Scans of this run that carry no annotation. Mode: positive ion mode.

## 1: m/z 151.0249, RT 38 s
mz=66.0186 I=32; mz=67.0179 I=3; mz=68.0170 I=5; mz=68.9813 I=100; mz=69.9811 I=9; mz=70.9785 I=12; mz=82.0131 I=17; mz=86.9914 I=26; mz=87.9914 I=2; mz=88.9885 I=2; mz=96.9869 I=12; mz=100.0248 I=3; mz=110.0080 I=47; mz=111.0127 I=5; mz=128.0169 I=20; mz=129.0243 I=5; mz=130.0200 I=2

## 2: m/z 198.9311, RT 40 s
mz=68.9820 I=6; mz=82.0123 I=6; mz=84.9587 I=100; mz=110.0070 I=12; mz=124.9428 I=12; mz=129.0210 I=5; mz=142.9504 I=8

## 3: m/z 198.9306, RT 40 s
mz=67.0481 I=6; mz=70.9806 I=12; mz=84.9586 I=100; mz=96.9362 I=5; mz=110.0104 I=12; mz=111.0070 I=7; mz=115.9937 I=6; mz=128.0207 I=7; mz=142.9531 I=9

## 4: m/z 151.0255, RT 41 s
mz=66.0187 I=28; mz=67.0199 I=4; mz=68.0143 I=2; mz=68.9817 I=100; mz=69.9834 I=10; mz=70.9787 I=10; mz=82.0132 I=16; mz=83.0133 I=2; mz=84.0103 I=5; mz=86.9925 I=21; mz=87.9917 I=3; mz=88.9888 I=2; mz=96.9894 I=8; mz=97.9898 I=1; mz=100.0220 I=5; mz=105.0030 I=3; mz=110.0087 I=44; mz=111.0099 I=6; mz=112.0065 I=6; mz=128.0190 I=18; mz=129.0178 I=4; mz=130.0179 I=2

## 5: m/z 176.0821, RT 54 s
mz=68.9944 I=5; mz=70.0656 I=46; mz=71.0483 I=100; mz=81.0433 I=5; mz=82.0737 I=5; mz=88.0740 I=15; mz=105.0688 I=5; mz=117.0555 I=9; mz=119.0916 I=5; mz=134.0846 I=7

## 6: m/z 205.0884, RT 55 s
mz=83.0483 I=6; mz=91.0522 I=15; mz=103.0577 I=6; mz=107.0526 I=5; mz=112.0887 I=10; mz=115.0523 I=14; mz=117.0676 I=20; mz=118.0638 I=100; mz=119.0652 I=15; mz=130.0638 I=16; mz=132.0838 I=20; mz=142.0621 I=24; mz=143.0699 I=19; mz=144.0816 I=42; mz=146.0602 I=88; mz=147.0637 I=7; mz=159.0916 I=12; mz=170.0643 I=12; mz=188.0700 I=18

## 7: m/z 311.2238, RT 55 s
mz=72.0796 I=11; mz=76.0750 I=8; mz=110.0951 I=27; mz=114.1284 I=5; mz=120.0806 I=6; mz=124.1167 I=8; mz=126.1690 I=5; mz=131.0489 I=5; mz=167.0981 I=5; mz=176.1411 I=13; mz=192.1619 I=9; mz=194.1555 I=45; mz=195.1554 I=10; mz=196.1683 I=100; mz=197.1720 I=8; mz=246.9622 I=5; mz=300.9023 I=5

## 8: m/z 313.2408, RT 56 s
mz=70.0635 I=7; mz=72.0789 I=7; mz=81.0713 I=5; mz=86.0965 I=6; mz=110.0973 I=8; mz=119.0985 I=5; mz=124.1132 I=12; mz=169.0320 I=5; mz=176.1625 I=5; mz=177.1478 I=6; mz=194.1516 I=19; mz=196.1694 I=100; mz=197.1743 I=14; mz=202.0816 I=7

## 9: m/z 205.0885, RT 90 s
mz=74.0286 I=6; mz=91.0530 I=6; mz=115.0581 I=13; mz=117.0619 I=7; mz=118.0659 I=87; mz=119.0639 I=8; mz=128.0668 I=4; mz=130.0622 I=7; mz=132.0833 I=15; mz=133.0833 I=4; mz=142.0664 I=14; mz=143.0739 I=20; mz=144.0798 I=44; mz=146.0590 I=100; mz=147.0656 I=13; mz=159.0897 I=16; mz=160.0430 I=4; mz=160.0808 I=4; mz=161.0706 I=5; mz=170.0584 I=16; mz=179.0519 I=4; mz=188.0676 I=11

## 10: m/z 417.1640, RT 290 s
mz=85.0285 I=4; mz=93.0724 I=6; mz=121.1006 I=6; mz=141.0152 I=12; mz=149.0966 I=100; mz=150.1005 I=15; mz=223.1408 I=3; mz=223.2606 I=3; mz=241.1460 I=5; mz=325.1348 I=3

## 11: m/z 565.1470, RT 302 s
mz=325.0694 I=18; mz=379.0814 I=36; mz=391.0787 I=16; mz=397.0899 I=18; mz=409.0938 I=62; mz=410.0977 I=16; mz=421.0858 I=13; mz=427.1028 I=100; mz=428.1082 I=23; mz=445.1128 I=27; mz=451.1015 I=14; mz=457.1150 I=29; mz=469.1117 I=26; mz=475.1074 I=14; mz=481.1111 I=36; mz=493.1181 I=22; mz=499.1279 I=32; mz=511.1210 I=64; mz=512.1254 I=23; mz=529.1302 I=74; mz=530.1335 I=15; mz=547.1440 I=36

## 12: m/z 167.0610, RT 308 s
mz=71.0489 I=100; mz=77.0379 I=91; mz=79.0526 I=25; mz=81.0332 I=72; mz=82.0351 I=6; mz=85.0288 I=35; mz=91.0544 I=97; mz=92.0656 I=6; mz=93.0708 I=63; mz=94.0762 I=8; mz=95.0133 I=92; mz=96.0182 I=8; mz=99.0445 I=77; mz=100.0453 I=6; mz=103.0530 I=35; mz=105.0443 I=15; mz=107.0479 I=17; mz=121.0670 I=24; mz=125.0702 I=6; mz=149.0660 I=22

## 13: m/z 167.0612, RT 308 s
mz=53.0477 I=6; mz=71.0490 I=74; mz=72.0530 I=10; mz=77.0376 I=67; mz=78.0457 I=13; mz=79.0529 I=23; mz=81.0344 I=81; mz=82.0350 I=5; mz=83.0552 I=6; mz=85.0281 I=17; mz=91.0551 I=59; mz=92.0562 I=9; mz=93.0701 I=61; mz=95.0126 I=100; mz=95.0487 I=10; mz=96.0142 I=6; mz=99.0447 I=51; mz=103.0532 I=19; mz=105.0424 I=6; mz=107.0480 I=12; mz=121.0628 I=19; mz=149.0632 I=10

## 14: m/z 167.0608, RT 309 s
mz=67.0180 I=7; mz=71.0491 I=75; mz=72.0509 I=6; mz=77.0384 I=100; mz=78.0414 I=11; mz=79.0532 I=21; mz=81.0332 I=97; mz=82.0388 I=9; mz=85.0282 I=33; mz=91.0543 I=73; mz=92.0561 I=5; mz=93.0696 I=94; mz=95.0135 I=98; mz=95.0460 I=11; mz=96.0154 I=9; mz=99.0444 I=64; mz=100.0461 I=5; mz=103.0542 I=14; mz=105.0455 I=10; mz=107.0514 I=20; mz=121.0647 I=23; mz=149.0563 I=10

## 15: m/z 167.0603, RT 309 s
mz=65.0372 I=6; mz=71.0488 I=80; mz=72.0506 I=7; mz=77.0386 I=62; mz=79.0541 I=20; mz=81.0334 I=86; mz=85.0272 I=33; mz=91.0540 I=86; mz=93.0363 I=5; mz=93.0692 I=59; mz=94.0761 I=8; mz=95.0142 I=100; mz=99.0444 I=49; mz=103.0521 I=10; mz=104.0541 I=6; mz=105.0421 I=11; mz=107.0498 I=13; mz=121.0645 I=14; mz=122.0647 I=5; mz=123.0684 I=4; mz=149.0567 I=9

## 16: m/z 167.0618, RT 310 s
mz=53.0409 I=6; mz=67.0508 I=7; mz=71.0490 I=65; mz=71.0838 I=4; mz=72.0527 I=6; mz=77.0374 I=64; mz=78.0438 I=15; mz=79.0551 I=20; mz=81.0332 I=77; mz=82.0382 I=8; mz=85.0282 I=32; mz=91.0544 I=81; mz=93.0313 I=4; mz=93.0703 I=47; mz=95.0129 I=100; mz=99.0452 I=80; mz=103.0545 I=20; mz=105.0442 I=11; mz=107.0510 I=7; mz=121.0647 I=15; mz=131.0457 I=4; mz=149.0612 I=6

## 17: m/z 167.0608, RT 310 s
mz=71.0485 I=93; mz=72.0518 I=6; mz=77.0373 I=81; mz=78.0431 I=8; mz=79.0539 I=17; mz=81.0338 I=79; mz=82.0391 I=5; mz=85.0294 I=19; mz=91.0551 I=68; mz=93.0692 I=62; mz=94.0722 I=9; mz=95.0123 I=100; mz=95.0499 I=9; mz=96.0638 I=5; mz=99.0450 I=57; mz=103.0525 I=23; mz=104.0574 I=5; mz=105.0491 I=7; mz=107.0487 I=20; mz=119.0963 I=5; mz=121.0672 I=14; mz=149.0588 I=15

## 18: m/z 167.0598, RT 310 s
mz=67.0144 I=9; mz=71.0481 I=94; mz=77.0382 I=77; mz=78.0431 I=8; mz=79.0544 I=21; mz=81.0329 I=86; mz=81.0667 I=6; mz=82.0419 I=6; mz=85.0273 I=26; mz=91.0542 I=73; mz=92.0559 I=8; mz=93.0357 I=6; mz=93.0704 I=72; mz=95.0127 I=100; mz=95.0488 I=10; mz=96.0132 I=5; mz=99.0441 I=58; mz=103.0526 I=26; mz=105.0456 I=9; mz=107.0478 I=11; mz=121.0680 I=22; mz=149.0592 I=14

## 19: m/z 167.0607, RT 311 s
mz=65.0377 I=6; mz=71.0498 I=74; mz=72.0530 I=4; mz=77.0382 I=76; mz=78.0432 I=8; mz=79.0558 I=26; mz=81.0327 I=100; mz=82.0383 I=7; mz=85.0264 I=33; mz=91.0541 I=71; mz=92.0591 I=7; mz=93.0691 I=51; mz=95.0126 I=94; mz=95.0492 I=8; mz=99.0433 I=73; mz=103.0534 I=16; mz=104.0641 I=5; mz=105.0411 I=12; mz=107.0481 I=12; mz=121.0623 I=21; mz=149.0584 I=10; mz=150.0560 I=6

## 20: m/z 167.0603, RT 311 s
mz=65.0374 I=6; mz=71.0491 I=72; mz=77.0386 I=86; mz=79.0547 I=43; mz=81.0327 I=100; mz=85.0295 I=29; mz=86.0339 I=5; mz=91.0542 I=99; mz=93.0366 I=10; mz=93.0710 I=87; mz=94.0723 I=6; mz=95.0133 I=95; mz=95.0490 I=7; mz=99.0444 I=66; mz=103.0555 I=15; mz=105.0428 I=10; mz=107.0489 I=19; mz=121.0645 I=25; mz=122.0817 I=6; mz=149.0621 I=20

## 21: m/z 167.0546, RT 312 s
mz=70.0770 I=5; mz=71.0486 I=79; mz=77.0387 I=61; mz=78.0437 I=10; mz=79.0547 I=22; mz=81.0328 I=100; mz=82.0370 I=14; mz=85.0281 I=21; mz=91.0552 I=88; mz=93.0700 I=47; mz=95.0130 I=94; mz=96.0138 I=7; mz=99.0441 I=55; mz=103.0532 I=18; mz=105.0416 I=10; mz=107.0458 I=11; mz=121.0663 I=20; mz=149.0600 I=12

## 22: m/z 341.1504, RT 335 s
mz=59.0514 I=5; mz=67.0537 I=13; mz=79.0544 I=9; mz=81.0719 I=8; mz=83.0495 I=18; mz=93.0340 I=7; mz=93.0694 I=12; mz=95.0499 I=9; mz=95.0851 I=18; mz=111.0436 I=100; mz=112.0476 I=6; mz=121.0258 I=8; mz=121.1009 I=32; mz=125.0590 I=23; mz=126.0694 I=5; mz=139.0382 I=96; mz=139.1140 I=8; mz=140.0431 I=5; mz=149.0951 I=27; mz=157.0466 I=13; mz=167.1071 I=46; mz=195.0646 I=7

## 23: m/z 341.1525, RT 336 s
mz=67.0526 I=13; mz=79.0522 I=9; mz=81.0697 I=15; mz=83.0494 I=20; mz=87.0419 I=6; mz=93.0354 I=9; mz=93.0702 I=9; mz=95.0488 I=6; mz=95.0842 I=12; mz=107.0931 I=4; mz=111.0436 I=100; mz=112.0463 I=8; mz=121.1026 I=38; mz=122.1030 I=4; mz=125.0593 I=13; mz=139.0395 I=88; mz=139.1087 I=8; mz=140.0429 I=13; mz=149.0963 I=32; mz=150.0976 I=4; mz=157.0537 I=14; mz=167.1060 I=50

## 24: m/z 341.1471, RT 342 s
mz=65.0361 I=4; mz=67.0550 I=10; mz=79.0514 I=4; mz=81.0698 I=10; mz=83.0484 I=13; mz=93.0327 I=5; mz=93.0704 I=6; mz=95.0496 I=7; mz=95.0869 I=8; mz=111.0441 I=100; mz=112.0467 I=6; mz=121.0291 I=13; mz=121.1010 I=40; mz=122.1030 I=6; mz=125.0589 I=21; mz=139.0390 I=75; mz=139.1140 I=6; mz=140.0413 I=6; mz=149.0955 I=32; mz=157.0500 I=8; mz=167.1072 I=38; mz=168.1081 I=6

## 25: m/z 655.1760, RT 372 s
mz=71.0478 I=7; mz=85.0295 I=8; mz=129.0539 I=6; mz=147.0663 I=3; mz=194.0478 I=4; mz=347.0761 I=100; mz=347.2614 I=4; mz=348.0781 I=23; mz=349.0803 I=4; mz=493.1458 I=3; mz=509.1242 I=10

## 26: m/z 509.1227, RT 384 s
mz=85.0295 I=8; mz=177.0490 I=7; mz=310.0947 I=7; mz=346.6664 I=5; mz=347.0792 I=100; mz=348.0816 I=25; mz=349.0793 I=11

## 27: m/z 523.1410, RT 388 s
mz=109.0310 I=5; mz=121.1141 I=7; mz=149.0954 I=20; mz=167.1028 I=5; mz=179.0963 I=5; mz=293.1349 I=7; mz=311.1487 I=18; mz=317.0721 I=10; mz=345.0667 I=6; mz=361.0945 I=100; mz=361.2036 I=5; mz=362.0992 I=22; mz=363.0727 I=24

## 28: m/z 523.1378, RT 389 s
mz=121.1039 I=3; mz=149.0943 I=21; mz=167.1090 I=3; mz=179.0683 I=5; mz=311.1471 I=10; mz=317.0599 I=3; mz=345.0514 I=3; mz=346.0524 I=5; mz=361.0919 I=100; mz=361.2058 I=6; mz=362.1038 I=22; mz=363.0801 I=12

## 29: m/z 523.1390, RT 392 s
mz=85.0276 I=5; mz=149.0951 I=13; mz=293.1624 I=3; mz=311.1363 I=3; mz=317.0616 I=3; mz=346.0610 I=3; mz=361.0923 I=100; mz=362.0938 I=20; mz=363.0822 I=5

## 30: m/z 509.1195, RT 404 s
mz=85.0302 I=13; mz=91.0397 I=4; mz=97.0281 I=4; mz=177.0521 I=3; mz=347.0773 I=100; mz=348.0806 I=17; mz=349.0833 I=3; mz=482.8037 I=3

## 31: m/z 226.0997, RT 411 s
mz=79.0565 I=11; mz=81.0323 I=7; mz=89.0563 I=5; mz=89.9434 I=6; mz=91.0530 I=18; mz=93.0708 I=13; mz=95.0621 I=9; mz=97.0254 I=10; mz=107.0841 I=65; mz=108.0882 I=6; mz=117.0715 I=9; mz=121.0656 I=21; mz=135.0456 I=12; mz=135.0800 I=100; mz=136.0970 I=7; mz=145.0616 I=10; mz=149.0589 I=41; mz=163.0764 I=24; mz=164.0766 I=9; mz=191.0705 I=60

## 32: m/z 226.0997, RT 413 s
mz=77.0405 I=7; mz=79.0547 I=6; mz=89.0687 I=6; mz=91.0560 I=25; mz=91.0883 I=6; mz=93.0687 I=15; mz=107.0859 I=57; mz=117.0708 I=14; mz=119.0866 I=6; mz=121.0616 I=26; mz=123.0423 I=5; mz=135.0798 I=100; mz=139.1046 I=5; mz=145.0597 I=12; mz=149.0583 I=26; mz=163.0751 I=28; mz=164.0799 I=7; mz=191.0692 I=73

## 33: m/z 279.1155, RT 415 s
mz=69.0346 I=20; mz=83.0471 I=10; mz=87.0459 I=12; mz=91.0673 I=5; mz=93.0756 I=7; mz=95.0131 I=100; mz=97.0244 I=6; mz=115.0439 I=13; mz=120.0895 I=5; mz=147.0773 I=7; mz=151.0339 I=6; mz=153.0697 I=5; mz=162.0831 I=5; mz=164.0364 I=5; mz=165.0943 I=6; mz=169.0656 I=6; mz=173.0588 I=7

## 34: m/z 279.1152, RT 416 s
mz=69.0325 I=16; mz=83.0463 I=4; mz=85.0221 I=5; mz=87.0487 I=6; mz=91.0574 I=6; mz=93.0727 I=6; mz=95.0132 I=100; mz=96.0180 I=5; mz=115.0373 I=16; mz=121.0995 I=9; mz=147.0841 I=9; mz=148.0802 I=6; mz=165.0879 I=9; mz=215.1116 I=6

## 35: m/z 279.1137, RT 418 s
mz=69.0339 I=26; mz=83.0463 I=5; mz=87.0460 I=8; mz=95.0118 I=100; mz=115.0368 I=19; mz=115.0726 I=5; mz=119.0538 I=5; mz=119.0842 I=8; mz=147.0782 I=10; mz=165.0914 I=14; mz=169.1747 I=5; mz=171.1165 I=5; mz=187.1063 I=6; mz=215.1100 I=6

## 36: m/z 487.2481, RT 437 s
mz=93.0705 I=8; mz=121.1030 I=6; mz=127.0411 I=5; mz=141.0928 I=10; mz=147.0663 I=5; mz=149.0945 I=100; mz=150.0972 I=10; mz=159.1152 I=4; mz=167.1066 I=16; mz=293.1366 I=13; mz=311.1432 I=34; mz=312.1531 I=10; mz=451.3479 I=5; mz=485.5281 I=5

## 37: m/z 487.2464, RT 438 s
mz=93.0710 I=6; mz=111.0421 I=6; mz=121.1003 I=12; mz=141.0961 I=7; mz=149.0958 I=100; mz=150.0950 I=21; mz=159.1060 I=4; mz=167.1074 I=17; mz=177.0681 I=5; mz=293.1352 I=13; mz=311.1448 I=37; mz=311.2152 I=8; mz=312.1539 I=10

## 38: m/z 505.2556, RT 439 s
mz=81.0665 I=8; mz=82.0809 I=5; mz=85.0342 I=4; mz=93.0685 I=8; mz=121.0979 I=7; mz=123.1401 I=5; mz=139.1094 I=6; mz=141.0849 I=4; mz=149.0946 I=100; mz=150.0985 I=8; mz=159.1032 I=8; mz=167.1069 I=34; mz=168.1125 I=5; mz=275.1226 I=5; mz=293.1467 I=9; mz=311.1479 I=46; mz=312.1456 I=14; mz=329.1656 I=13; mz=330.1603 I=6; mz=331.2063 I=4; mz=345.0913 I=11

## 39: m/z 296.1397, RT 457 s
mz=93.0694 I=5; mz=95.0124 I=100; mz=95.0426 I=6; mz=97.0313 I=5; mz=119.0863 I=7; mz=133.0635 I=8; mz=135.0801 I=6; mz=146.0667 I=7; mz=147.0879 I=5; mz=149.1528 I=6; mz=151.0735 I=6; mz=163.0758 I=6; mz=175.0745 I=14; mz=185.0951 I=7; mz=187.0759 I=5; mz=197.0949 I=8; mz=213.0848 I=9; mz=215.1132 I=12; mz=225.0901 I=11; mz=243.1034 I=51; mz=244.1045 I=12; mz=261.1121 I=9

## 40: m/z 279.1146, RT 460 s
mz=95.0128 I=100; mz=97.0368 I=9; mz=105.0702 I=10; mz=119.0863 I=8; mz=121.0616 I=7; mz=133.0648 I=12; mz=145.1035 I=5; mz=147.0800 I=9; mz=151.0712 I=11; mz=154.0734 I=8; mz=169.1018 I=20; mz=175.0787 I=10; mz=179.0847 I=6; mz=182.0757 I=5; mz=187.0693 I=7; mz=197.0969 I=24; mz=201.0941 I=5; mz=215.1050 I=9; mz=225.0899 I=7; mz=243.1073 I=11; mz=244.1011 I=9; mz=261.1093 I=7

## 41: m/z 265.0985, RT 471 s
mz=67.0514 I=5; mz=85.0284 I=25; mz=91.0590 I=7; mz=93.0321 I=5; mz=95.0128 I=100; mz=95.0470 I=20; mz=96.0154 I=6; mz=99.0442 I=23; mz=107.0511 I=5; mz=109.0656 I=5; mz=111.0446 I=13; mz=113.0600 I=8; mz=119.0929 I=6; mz=121.0644 I=7; mz=123.0426 I=15; mz=135.0864 I=5; mz=137.0610 I=10; mz=151.0727 I=6; mz=159.0786 I=7; mz=161.0594 I=18; mz=163.0728 I=31; mz=189.0525 I=8

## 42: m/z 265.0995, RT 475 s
mz=67.0540 I=6; mz=81.0346 I=7; mz=85.0277 I=27; mz=91.0531 I=5; mz=95.0133 I=100; mz=95.0488 I=18; mz=96.0157 I=5; mz=99.0434 I=15; mz=107.0498 I=8; mz=111.0428 I=9; mz=117.0707 I=5; mz=119.0465 I=5; mz=121.0646 I=6; mz=123.0428 I=27; mz=135.0795 I=10; mz=137.0583 I=10; mz=149.0616 I=5; mz=151.0745 I=8; mz=161.0580 I=12; mz=163.0736 I=25; mz=189.0572 I=9; mz=229.0870 I=7

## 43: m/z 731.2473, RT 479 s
mz=207.0636 I=9; mz=355.0834 I=12; mz=409.1049 I=20; mz=427.1033 I=100; mz=428.1041 I=25; mz=445.1188 I=30; mz=446.1360 I=9; mz=575.1955 I=12; mz=605.2031 I=10; mz=624.2230 I=11; mz=641.2098 I=10; mz=647.2090 I=10; mz=659.2158 I=19; mz=660.2140 I=12; mz=677.2202 I=19; mz=678.1949 I=12; mz=695.2301 I=29; mz=696.2484 I=23; mz=713.2453 I=38; mz=714.2642 I=21; mz=715.2436 I=10; mz=731.2539 I=98

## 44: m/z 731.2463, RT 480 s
mz=149.0933 I=12; mz=355.0890 I=7; mz=409.0877 I=17; mz=427.1014 I=100; mz=428.1037 I=21; mz=445.1150 I=18; mz=446.1155 I=8; mz=575.1780 I=7; mz=605.2097 I=7; mz=623.1998 I=6; mz=629.2032 I=8; mz=641.2153 I=11; mz=647.2100 I=6; mz=659.2060 I=12; mz=660.2147 I=10; mz=677.2275 I=22; mz=678.2073 I=12; mz=695.2300 I=38; mz=696.2362 I=20; mz=696.3141 I=11; mz=713.2402 I=46; mz=714.2501 I=17

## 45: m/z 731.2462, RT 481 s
mz=149.0950 I=20; mz=355.0756 I=9; mz=409.0938 I=26; mz=410.0965 I=6; mz=427.1006 I=100; mz=428.1037 I=21; mz=445.1086 I=34; mz=446.1144 I=6; mz=593.1976 I=7; mz=623.2092 I=9; mz=629.2054 I=13; mz=641.2232 I=8; mz=659.2086 I=19; mz=660.2169 I=10; mz=665.2348 I=6; mz=677.2281 I=25; mz=678.2241 I=11; mz=695.2325 I=46; mz=696.2359 I=22; mz=713.2427 I=56; mz=714.2476 I=19; mz=731.2513 I=89

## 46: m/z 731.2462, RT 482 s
mz=149.0959 I=12; mz=409.0892 I=24; mz=410.1018 I=8; mz=427.1012 I=100; mz=428.1091 I=17; mz=445.1115 I=35; mz=511.1245 I=7; mz=575.1855 I=9; mz=629.2001 I=10; mz=641.2188 I=8; mz=647.2122 I=8; mz=659.2090 I=16; mz=660.2100 I=14; mz=677.2183 I=22; mz=678.2159 I=14; mz=695.2282 I=40; mz=696.2358 I=19; mz=696.3243 I=7; mz=713.2325 I=52; mz=714.2422 I=18; mz=715.2499 I=8; mz=731.2536 I=95

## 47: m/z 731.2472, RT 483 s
mz=149.0952 I=16; mz=355.0778 I=8; mz=379.0815 I=7; mz=409.0937 I=22; mz=427.1023 I=100; mz=428.1063 I=26; mz=429.0955 I=5; mz=445.1099 I=19; mz=446.1183 I=8; mz=605.1860 I=6; mz=623.1962 I=6; mz=629.2029 I=9; mz=641.2161 I=6; mz=647.2031 I=7; mz=659.2184 I=14; mz=677.2187 I=26; mz=678.2099 I=11; mz=695.2380 I=32; mz=696.2377 I=11; mz=713.2465 I=44; mz=714.2468 I=18; mz=731.2546 I=90

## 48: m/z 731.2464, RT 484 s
mz=149.0982 I=18; mz=207.0696 I=12; mz=379.0880 I=11; mz=409.0938 I=18; mz=427.1012 I=100; mz=428.1026 I=19; mz=445.1073 I=31; mz=446.1058 I=6; mz=623.2011 I=6; mz=629.2302 I=6; mz=641.2117 I=8; mz=647.2180 I=8; mz=659.2058 I=15; mz=659.2906 I=6; mz=677.2150 I=24; mz=678.2198 I=9; mz=695.2352 I=35; mz=696.2216 I=15; mz=696.2726 I=11; mz=713.2436 I=50; mz=714.2446 I=21; mz=731.2519 I=91

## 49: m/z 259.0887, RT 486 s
mz=67.0152 I=4; mz=68.9966 I=4; mz=77.0368 I=4; mz=81.0685 I=4; mz=91.0536 I=6; mz=93.0689 I=8; mz=95.0131 I=100; mz=96.0145 I=5; mz=119.0859 I=6; mz=121.0645 I=18; mz=129.0670 I=4; mz=131.0482 I=4; mz=137.0231 I=17; mz=145.0567 I=5; mz=147.0895 I=4; mz=149.0608 I=11; mz=161.0598 I=4; mz=163.0754 I=4; mz=185.0980 I=5; mz=213.0911 I=5; mz=213.1152 I=6; mz=241.0875 I=8

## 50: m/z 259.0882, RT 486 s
mz=68.9969 I=3; mz=77.0361 I=2; mz=81.0341 I=5; mz=81.0702 I=2; mz=91.0563 I=4; mz=93.0690 I=10; mz=95.0128 I=100; mz=96.0166 I=7; mz=113.0222 I=4; mz=119.0880 I=2; mz=121.0643 I=10; mz=123.0450 I=3; mz=128.0622 I=3; mz=131.0490 I=4; mz=132.0531 I=2; mz=137.0219 I=20; mz=143.0800 I=2; mz=147.0756 I=4; mz=149.0600 I=9; mz=185.0950 I=4; mz=198.0789 I=5; mz=213.0904 I=5

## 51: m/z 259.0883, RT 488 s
mz=68.9958 I=4; mz=81.0328 I=3; mz=91.0538 I=5; mz=93.0703 I=8; mz=95.0130 I=100; mz=96.0160 I=4; mz=113.0221 I=5; mz=119.0838 I=4; mz=121.0645 I=15; mz=123.0435 I=4; mz=135.0816 I=4; mz=137.0226 I=24; mz=142.0774 I=3; mz=147.0787 I=7; mz=149.0591 I=9; mz=157.1004 I=3; mz=167.0874 I=2; mz=185.0950 I=5; mz=195.0856 I=3; mz=198.0694 I=2; mz=213.0917 I=7; mz=241.0814 I=2

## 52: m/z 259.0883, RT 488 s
mz=81.0328 I=3; mz=85.0275 I=3; mz=91.0547 I=5; mz=93.0697 I=8; mz=95.0129 I=100; mz=96.0159 I=5; mz=113.0235 I=4; mz=119.0865 I=4; mz=121.0648 I=12; mz=123.0421 I=4; mz=129.0692 I=3; mz=131.0469 I=3; mz=135.0810 I=3; mz=137.0231 I=19; mz=147.0805 I=6; mz=149.0598 I=8; mz=167.0852 I=3; mz=185.0974 I=4; mz=195.0802 I=3; mz=198.0702 I=3; mz=213.0898 I=5; mz=241.0850 I=4

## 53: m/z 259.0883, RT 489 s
mz=68.9960 I=2; mz=91.0558 I=5; mz=93.0693 I=9; mz=95.0127 I=100; mz=96.0160 I=5; mz=113.0244 I=3; mz=119.0864 I=4; mz=121.0648 I=11; mz=123.0445 I=3; mz=129.0698 I=3; mz=135.0797 I=4; mz=137.0230 I=19; mz=142.0759 I=2; mz=145.0646 I=2; mz=147.0802 I=6; mz=149.0587 I=9; mz=167.0860 I=3; mz=177.0570 I=2; mz=185.0956 I=3; mz=198.0670 I=2; mz=213.0912 I=5; mz=241.0861 I=3

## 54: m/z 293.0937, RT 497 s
mz=91.0550 I=20; mz=95.0484 I=13; mz=97.0258 I=12; mz=105.0707 I=10; mz=107.0856 I=100; mz=121.0622 I=8; mz=123.0423 I=18; mz=125.0611 I=14; mz=131.0818 I=9; mz=135.0809 I=90; mz=136.0840 I=12; mz=155.0895 I=9; mz=159.0790 I=10; mz=163.0753 I=23; mz=164.0777 I=8; mz=173.0951 I=10; mz=183.0804 I=21; mz=185.0937 I=8; mz=187.0774 I=8; mz=201.0956 I=8; mz=229.0869 I=12; mz=239.0648 I=8

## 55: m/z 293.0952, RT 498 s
mz=67.0531 I=6; mz=79.0530 I=14; mz=81.0702 I=6; mz=91.0539 I=21; mz=95.0482 I=7; mz=107.0850 I=100; mz=108.0874 I=6; mz=117.0698 I=8; mz=123.0424 I=27; mz=125.0578 I=14; mz=131.0836 I=6; mz=135.0808 I=89; mz=136.0858 I=6; mz=155.0865 I=10; mz=159.0811 I=9; mz=163.0734 I=22; mz=173.0942 I=10; mz=183.0780 I=15; mz=185.0942 I=7; mz=191.0666 I=6; mz=201.0916 I=13; mz=229.0878 I=12

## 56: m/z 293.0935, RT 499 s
mz=79.0538 I=7; mz=91.0555 I=17; mz=95.0497 I=8; mz=97.0291 I=7; mz=105.0693 I=9; mz=107.0854 I=100; mz=108.0882 I=11; mz=117.0695 I=12; mz=123.0456 I=26; mz=125.0589 I=8; mz=131.0854 I=7; mz=135.0806 I=80; mz=136.0851 I=8; mz=145.0995 I=8; mz=159.0832 I=7; mz=163.0750 I=24; mz=173.0909 I=9; mz=183.0755 I=10; mz=201.0918 I=12; mz=211.0761 I=9; mz=215.0713 I=8; mz=229.0823 I=11

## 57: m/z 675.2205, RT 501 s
mz=81.0669 I=7; mz=121.1016 I=5; mz=149.0966 I=23; mz=150.1015 I=3; mz=167.1054 I=17; mz=239.1486 I=3; mz=293.1376 I=5; mz=311.1504 I=8; mz=311.1974 I=6; mz=312.1725 I=4; mz=329.1618 I=17; mz=347.0773 I=100; mz=348.0811 I=7; mz=348.1122 I=12; mz=349.0802 I=3; mz=513.1730 I=3

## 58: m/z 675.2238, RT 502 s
mz=81.0689 I=10; mz=121.1006 I=3; mz=123.0455 I=3; mz=149.0955 I=25; mz=150.0998 I=6; mz=167.1066 I=17; mz=218.8905 I=3; mz=251.0876 I=3; mz=275.1679 I=2; mz=293.1411 I=11; mz=311.1506 I=7; mz=312.1527 I=3; mz=329.1581 I=12; mz=330.1667 I=4; mz=332.0820 I=2; mz=347.0763 I=100; mz=348.0776 I=18; mz=349.0683 I=3; mz=675.2155 I=4

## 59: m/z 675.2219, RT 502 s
mz=79.0507 I=3; mz=81.0713 I=8; mz=93.0693 I=2; mz=121.0978 I=4; mz=149.0956 I=29; mz=150.0992 I=3; mz=167.1047 I=16; mz=168.1060 I=3; mz=172.9339 I=4; mz=293.1405 I=6; mz=311.1476 I=8; mz=311.2018 I=4; mz=312.2040 I=2; mz=329.1633 I=12; mz=330.1641 I=2; mz=330.2254 I=3; mz=331.1639 I=2; mz=347.0752 I=100; mz=348.0789 I=19; mz=349.0805 I=3; mz=382.1608 I=2

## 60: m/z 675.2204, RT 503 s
mz=81.0687 I=12; mz=121.0991 I=4; mz=149.0962 I=21; mz=167.1073 I=14; mz=168.1142 I=2; mz=177.0564 I=2; mz=292.7899 I=2; mz=293.1350 I=5; mz=311.1448 I=12; mz=312.1466 I=2; mz=329.1599 I=11; mz=330.1649 I=3; mz=347.0753 I=100; mz=348.0747 I=18; mz=348.2411 I=2; mz=461.3409 I=2; mz=577.7173 I=2; mz=675.2175 I=3

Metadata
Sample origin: Eremophila demissa
MS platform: micrOTOF-Q II
Setting: eremean
Material: leaf extract
Phylogenetic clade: h10
Data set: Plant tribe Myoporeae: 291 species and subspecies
